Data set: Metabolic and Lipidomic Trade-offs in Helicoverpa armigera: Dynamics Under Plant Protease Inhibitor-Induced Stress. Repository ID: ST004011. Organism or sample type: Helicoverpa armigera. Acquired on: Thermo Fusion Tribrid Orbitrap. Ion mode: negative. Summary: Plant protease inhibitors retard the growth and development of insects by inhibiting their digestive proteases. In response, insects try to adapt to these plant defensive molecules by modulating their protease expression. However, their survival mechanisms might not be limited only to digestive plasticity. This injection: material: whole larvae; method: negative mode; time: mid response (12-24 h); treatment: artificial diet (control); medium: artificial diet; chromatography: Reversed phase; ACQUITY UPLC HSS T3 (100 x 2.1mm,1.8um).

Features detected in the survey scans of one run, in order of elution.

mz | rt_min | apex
1025.477 | 0.79 | 1.8e4
291.145 | 0.79 | 1.8e4
431.230 | 0.79 | 1.8e4
363.239 | 0.79 | 1.6e4
465.227 | 0.79 | 1.6e4
337.129 | 0.79 | 1.5e4
463.220 | 0.79 | 1.5e4
524.264 | 0.79 | 1.4e4
255.124 | 0.79 | 1.3e4
398.133 | 0.79 | 1.3e4
401.219 | 0.79 | 1.3e4
322.105 | 0.79 | 1.3e4
315.182 | 0.79 | 1.2e4
409.164 | 0.79 | 1.0e4
409.094 | 0.79 | 9.6e3
508.269 | 0.82 | 9.2e4
941.514 | 0.82 | 8.3e4
449.277 | 0.82 | 7.0e4
265.953 | 0.82 | 5.4e4
612.317 | 0.82 | 5.0e4
395.255 | 0.82 | 3.3e4
506.254 | 0.82 | 3.1e4
315.088 | 0.82 | 2.7e4
555.259 | 0.82 | 2.5e4
361.223 | 0.82 | 2.4e4
383.256 | 0.82 | 2.2e4
303.218 | 0.82 | 2.0e4
543.237 | 0.82 | 1.8e4
313.106 | 0.82 | 1.7e4
394.102 | 0.82 | 1.7e4
301.086 | 0.82 | 1.6e4
328.057 | 0.82 | 1.6e4
357.193 | 0.82 | 1.4e4
385.235 | 0.82 | 1.3e4
467.242 | 0.82 | 1.1e4
306.208 | 0.82 | 9.5e3
299.187 | 0.85 | 5.9e4
285.041 | 0.85 | 4.5e4
359.207 | 0.85 | 3.7e4
447.261 | 0.85 | 3.3e4
451.104 | 0.85 | 2.6e4
281.046 | 0.85 | 2.3e4
497.157 | 0.85 | 2.0e4
403.166 | 0.85 | 1.8e4
409.271 | 0.85 | 1.7e4
229.145 | 0.85 | 1.7e4
643.335 | 0.85 | 1.5e4
431.162 | 0.85 | 1.3e4
385.271 | 0.85 | 1.1e4
301.202 | 0.88 | 8.0e4
598.338 | 0.88 | 8.0e4
323.187 | 0.88 | 5.1e4
594.306 | 0.88 | 5.0e4
347.088 | 0.88 | 4.4e4
510.285 | 0.88 | 4.0e4
512.300 | 0.88 | 3.6e4
329.245 | 0.88 | 3.3e4
365.210 | 0.88 | 2.6e4
497.277 | 0.88 | 2.5e4
411.180 | 0.88 | 2.2e4
463.162 | 0.88 | 1.9e4
296.091 | 0.88 | 1.8e4
505.303 | 0.88 | 1.8e4
322.114 | 0.88 | 1.8e4
446.278 | 0.88 | 1.7e4
356.245 | 0.88 | 1.7e4
369.229 | 0.88 | 1.5e4
405.250 | 0.88 | 1.3e4
495.261 | 0.88 | 1.2e4
371.245 | 0.88 | 1.2e4
477.250 | 0.88 | 1.2e4
373.223 | 0.88 | 1.1e4
403.234 | 0.88 | 1.1e4
417.250 | 0.88 | 1.1e4
405.205 | 0.88 | 1.1e4
256.156 | 0.88 | 1.1e4
385.224 | 0.88 | 1.1e4
289.181 | 0.88 | 1.0e4
477.272 | 0.88 | 9.2e3
307.192 | 0.91 | 6.7e4
473.276 | 0.91 | 6.5e4
315.218 | 0.91 | 5.2e4
519.282 | 0.91 | 4.8e4
985.503 | 0.91 | 4.4e4
484.304 | 0.91 | 3.4e4
309.132 | 0.91 | 3.2e4
299.198 | 0.91 | 2.9e4
525.259 | 0.91 | 2.6e4
481.183 | 0.91 | 2.5e4
411.239 | 0.91 | 2.4e4
371.208 | 0.91 | 2.3e4
443.229 | 0.91 | 2.2e4
522.260 | 0.91 | 2.1e4
536.264 | 0.91 | 1.9e4
415.211 | 0.91 | 1.7e4
269.176 | 0.91 | 1.6e4
280.117 | 0.91 | 1.5e4
488.241 | 0.91 | 1.5e4
509.285 | 0.91 | 1.5e4
542.371 | 0.91 | 1.4e4
401.255 | 0.91 | 1.4e4
657.460 | 0.91 | 1.4e4
324.219 | 0.91 | 1.3e4
939.498 | 0.91 | 1.3e4
367.224 | 0.91 | 1.2e4
1113.551 | 0.91 | 1.1e4
576.295 | 0.91 | 1.1e4
295.103 | 0.91 | 1.0e4
367.213 | 0.91 | 9.8e3
400.271 | 0.94 | 9.1e4
395.221 | 0.94 | 6.6e4
507.248 | 0.94 | 6.0e4
659.476 | 0.94 | 4.3e4
355.213 | 0.94 | 3.9e4
362.173 | 0.94 | 3.2e4
449.255 | 0.94 | 2.9e4
293.050 | 0.94 | 2.7e4
357.229 | 0.94 | 2.0e4
411.287 | 0.94 | 1.8e4
282.071 | 0.94 | 1.5e4
247.044 | 0.94 | 1.5e4
349.187 | 0.94 | 1.5e4
276.937 | 0.94 | 1.4e4
417.970 | 0.94 | 1.3e4
301.166 | 0.94 | 1.2e4
305.176 | 0.94 | 1.2e4
661.492 | 0.94 | 1.0e4
414.250 | 0.94 | 9.2e3
457.245 | 0.97 | 8.9e4
375.195 | 0.97 | 8.4e4
500.277 | 0.97 | 8.0e4
353.197 | 0.97 | 4.4e4
630.362 | 0.97 | 3.2e4
447.167 | 0.97 | 3.0e4
311.187 | 0.97 | 2.9e4
611.285 | 0.97 | 2.5e4
266.076 | 0.97 | 2.3e4
506.286 | 0.97 | 2.2e4
473.240 | 0.97 | 2.2e4
270.171 | 0.97 | 1.6e4
341.137 | 0.97 | 1.4e4
441.262 | 0.97 | 1.4e4
565.324 | 0.97 | 1.3e4
571.223 | 0.97 | 1.3e4
606.354 | 0.97 | 1.3e4
566.310 | 0.97 | 1.3e4
388.271 | 0.97 | 1.1e4
447.216 | 0.97 | 9.8e3
390.242 | 0.97 | 9.6e3
331.114 | 1.00 | 7.8e4
407.221 | 1.00 | 4.5e4
312.082 | 1.00 | 2.3e4
369.240 | 1.00 | 2.2e4
329.247 | 1.00 | 2.0e4
325.164 | 1.00 | 1.8e4
296.187 | 1.00 | 1.8e4
511.269 | 1.00 | 1.7e4
401.995 | 1.00 | 1.7e4
465.209 | 1.00 | 1.6e4
543.280 | 1.00 | 1.4e4
353.234 | 1.00 | 1.3e4
258.171 | 1.00 | 1.3e4
296.087 | 1.00 | 1.2e4
295.192 | 1.00 | 1.2e4
540.330 | 1.00 | 1.2e4
517.266 | 1.00 | 1.1e4
459.224 | 1.00 | 1.1e4
549.170 | 1.00 | 9.6e3
446.313 | 1.00 | 9.3e3
310.211 | 1.03 | 7.9e4
253.145 | 1.03 | 6.3e4
600.353 | 1.03 | 2.7e4
479.266 | 1.03 | 2.0e4
357.265 | 1.03 | 1.7e4
343.249 | 1.03 | 1.6e4
281.176 | 1.03 | 1.5e4
516.264 | 1.03 | 1.4e4
497.304 | 1.03 | 1.3e4
273.207 | 1.03 | 1.1e4
511.351 | 1.03 | 1.0e4
555.355 | 1.03 | 9.2e3
402.286 | 1.05 | 8.7e4
471.062 | 1.05 | 7.6e4
313.202 | 1.05 | 3.5e4
291.197 | 1.05 | 2.1e4
392.258 | 1.05 | 2.1e4
465.250 | 1.05 | 1.8e4
622.336 | 1.05 | 1.4e4
532.234 | 1.05 | 1.3e4
327.993 | 1.05 | 1.3e4
339.218 | 1.05 | 1.2e4
475.057 | 1.05 | 9.6e3
585.040 | 1.05 | 9.6e3
399.203 | 1.08 | 9.0e4
329.047 | 1.08 | 8.2e4
375.053 | 1.08 | 8.1e4
457.281 | 1.08 | 7.5e4
659.261 | 1.08 | 6.8e4
503.287 | 1.08 | 3.9e4
374.245 | 1.08 | 3.9e4
531.282 | 1.08 | 2.9e4
581.370 | 1.08 | 2.5e4
499.328 | 1.08 | 2.1e4
513.272 | 1.08 | 2.1e4
493.290 | 1.08 | 1.8e4
541.314 | 1.08 | 1.3e4
503.242 | 1.08 | 1.3e4
298.247 | 1.08 | 1.3e4
648.314 | 1.08 | 1.2e4
348.896 | 1.08 | 1.2e4
497.313 | 1.08 | 1.2e4
441.986 | 1.08 | 1.1e4
346.178 | 1.08 | 1.0e4
543.319 | 1.08 | 9.8e3
377.196 | 1.08 | 9.7e3
458.240 | 1.11 | 7.0e4
480.261 | 1.11 | 5.2e4
477.307 | 1.11 | 4.7e4
501.271 | 1.11 | 4.0e4
515.287 | 1.11 | 3.6e4
222.050 | 1.11 | 3.0e4
463.232 | 1.11 | 3.0e4
542.345 | 1.11 | 2.7e4
297.207 | 1.11 | 2.2e4
264.935 | 1.11 | 1.9e4
290.037 | 1.11 | 1.8e4
514.303 | 1.11 | 1.6e4
529.303 | 1.11 | 1.5e4
416.884 | 1.11 | 1.3e4
372.185 | 1.11 | 1.2e4
417.183 | 1.11 | 1.1e4
386.021 | 1.11 | 1.0e4
591.259 | 1.11 | 9.6e3
471.261 | 1.11 | 9.5e3
423.253 | 1.14 | 8.4e4
429.250 | 1.14 | 6.0e4
555.227 | 1.14 | 4.5e4
523.157 | 1.14 | 4.3e4
509.237 | 1.14 | 4.1e4
523.312 | 1.14 | 3.8e4
707.475 | 1.14 | 3.6e4
387.276 | 1.14 | 3.1e4
689.428 | 1.14 | 2.0e4
325.214 | 1.14 | 1.9e4
484.871 | 1.14 | 1.6e4
395.260 | 1.14 | 1.6e4
283.137 | 1.14 | 1.5e4
270.779 | 1.14 | 1.3e4
395.980 | 1.14 | 1.2e4
419.221 | 1.14 | 1.2e4
373.999 | 1.14 | 1.1e4
355.177 | 1.14 | 1.1e4
312.019 | 1.14 | 1.1e4
236.106 | 1.14 | 1.1e4
252.161 | 1.14 | 9.7e3
351.218 | 1.17 | 7.1e4
299.223 | 1.17 | 3.9e4
311.234 | 1.17 | 3.5e4
311.232 | 1.17 | 2.6e4
547.259 | 1.17 | 2.3e4
332.922 | 1.17 | 2.1e4
267.114 | 1.17 | 1.9e4
309.171 | 1.17 | 1.9e4
421.237 | 1.17 | 1.8e4
450.271 | 1.17 | 1.7e4
301.158 | 1.17 | 1.6e4
655.335 | 1.17 | 1.6e4
468.897 | 1.17 | 1.5e4
358.025 | 1.17 | 1.4e4
488.275 | 1.17 | 1.3e4
385.260 | 1.17 | 1.3e4
413.218 | 1.17 | 1.3e4
349.202 | 1.17 | 1.1e4
352.099 | 1.17 | 1.1e4
384.276 | 1.20 | 4.6e4
540.249 | 1.20 | 4.5e4
447.198 | 1.20 | 4.1e4
494.290 | 1.20 | 3.6e4
567.258 | 1.20 | 3.5e4
463.172 | 1.20 | 2.5e4
515.187 | 1.20 | 1.9e4
335.223 | 1.20 | 1.6e4
531.160 | 1.20 | 1.4e4
531.258 | 1.20 | 1.4e4
598.337 | 1.20 | 1.2e4
484.269 | 1.20 | 1.1e4
699.507 | 1.20 | 1.1e4
613.301 | 1.20 | 1.1e4
239.129 | 1.20 | 9.7e3
599.147 | 1.20 | 9.5e3
475.211 | 1.23 | 6.7e4
502.293 | 1.23 | 5.3e4
448.175 | 1.23 | 3.8e4
513.092 | 1.23 | 3.7e4
311.213 | 1.23 | 3.6e4
492.238 | 1.23 | 3.1e4
470.196 | 1.23 | 2.9e4
582.343 | 1.23 | 2.8e4
387.287 | 1.23 | 2.1e4
521.217 | 1.23 | 2.0e4
499.172 | 1.23 | 1.9e4
491.206 | 1.23 | 1.7e4
697.410 | 1.23 | 1.5e4
395.217 | 1.23 | 1.5e4
505.222 | 1.23 | 1.5e4
311.211 | 1.23 | 1.5e4
359.226 | 1.23 | 1.3e4
470.267 | 1.23 | 1.1e4
559.262 | 1.26 | 5.0e4
298.156 | 1.26 | 4.7e4
395.185 | 1.26 | 4.0e4
267.197 | 1.26 | 3.6e4
575.236 | 1.26 | 3.2e4
545.162 | 1.26 | 3.0e4
347.200 | 1.26 | 2.7e4
729.250 | 1.26 | 2.7e4
423.270 | 1.26 | 2.5e4
423.304 | 1.26 | 2.2e4
437.255 | 1.26 | 1.8e4
643.224 | 1.26 | 1.7e4
600.339 | 1.26 | 1.6e4
745.224 | 1.26 | 1.5e4
254.176 | 1.26 | 1.4e4
578.357 | 1.26 | 1.0e4
427.318 | 1.26 | 9.9e3
511.320 | 1.26 | 9.5e3
553.245 | 1.26 | 9.2e3
459.297 | 1.29 | 9.2e4
535.313 | 1.29 | 4.0e4
507.248 | 1.29 | 4.0e4
363.255 | 1.29 | 3.9e4
623.454 | 1.29 | 3.1e4
459.264 | 1.29 | 2.7e4
456.146 | 1.29 | 2.6e4
410.141 | 1.29 | 2.5e4
677.236 | 1.29 | 2.5e4
523.321 | 1.29 | 2.4e4
333.135 | 1.29 | 2.3e4
411.149 | 1.29 | 2.2e4
627.250 | 1.29 | 2.1e4
685.262 | 1.29 | 2.1e4
394.146 | 1.29 | 1.5e4
417.169 | 1.29 | 1.2e4
564.235 | 1.29 | 1.2e4
481.246 | 1.29 | 1.2e4
813.211 | 1.29 | 1.1e4
568.211 | 1.29 | 9.9e3
510.284 | 1.32 | 4.6e4
699.426 | 1.32 | 3.2e4
422.232 | 1.32 | 3.1e4
579.395 | 1.32 | 2.9e4
737.535 | 1.32 | 2.0e4
424.248 | 1.32 | 1.9e4
759.516 | 1.32 | 1.8e4
461.254 | 1.32 | 1.5e4
505.303 | 1.32 | 1.5e4
709.492 | 1.32 | 1.4e4
309.154 | 1.32 | 1.4e4
586.241 | 1.32 | 1.3e4
379.226 | 1.32 | 1.3e4
624.197 | 1.32 | 1.1e4
255.197 | 1.32 | 1.1e4
701.523 | 1.32 | 1.0e4
294.057 | 1.32 | 9.2e3
312.069 | 1.35 | 6.7e4
540.235 | 1.35 | 5.9e4
313.216 | 1.35 | 2.0e4
268.779 | 1.35 | 1.9e4
423.275 | 1.35 | 1.9e4
313.258 | 1.35 | 1.8e4
556.210 | 1.35 | 1.6e4
797.238 | 1.35 | 1.3e4
433.128 | 1.35 | 1.2e4
481.281 | 1.35 | 1.1e4
440.151 | 1.35 | 1.1e4
398.255 | 1.38 | 5.2e4
453.323 | 1.38 | 4.5e4
647.452 | 1.38 | 4.2e4
608.223 | 1.38 | 2.1e4
311.237 | 1.38 | 2.0e4
437.268 | 1.38 | 1.8e4
702.471 | 1.38 | 1.6e4
439.282 | 1.38 | 1.5e4
409.271 | 1.38 | 1.4e4
479.302 | 1.38 | 1.3e4
929.503 | 1.38 | 1.2e4
624.457 | 1.38 | 9.9e3
435.297 | 1.41 | 8.9e4
413.164 | 1.41 | 8.0e4
465.188 | 1.41 | 7.7e4
425.267 | 1.41 | 6.6e4
611.400 | 1.41 | 5.8e4
376.235 | 1.41 | 5.1e4
382.260 | 1.41 | 4.6e4
365.141 | 1.41 | 4.0e4
396.161 | 1.41 | 3.9e4
398.216 | 1.41 | 3.4e4
490.291 | 1.41 | 3.2e4
314.230 | 1.41 | 3.2e4
665.441 | 1.41 | 3.2e4
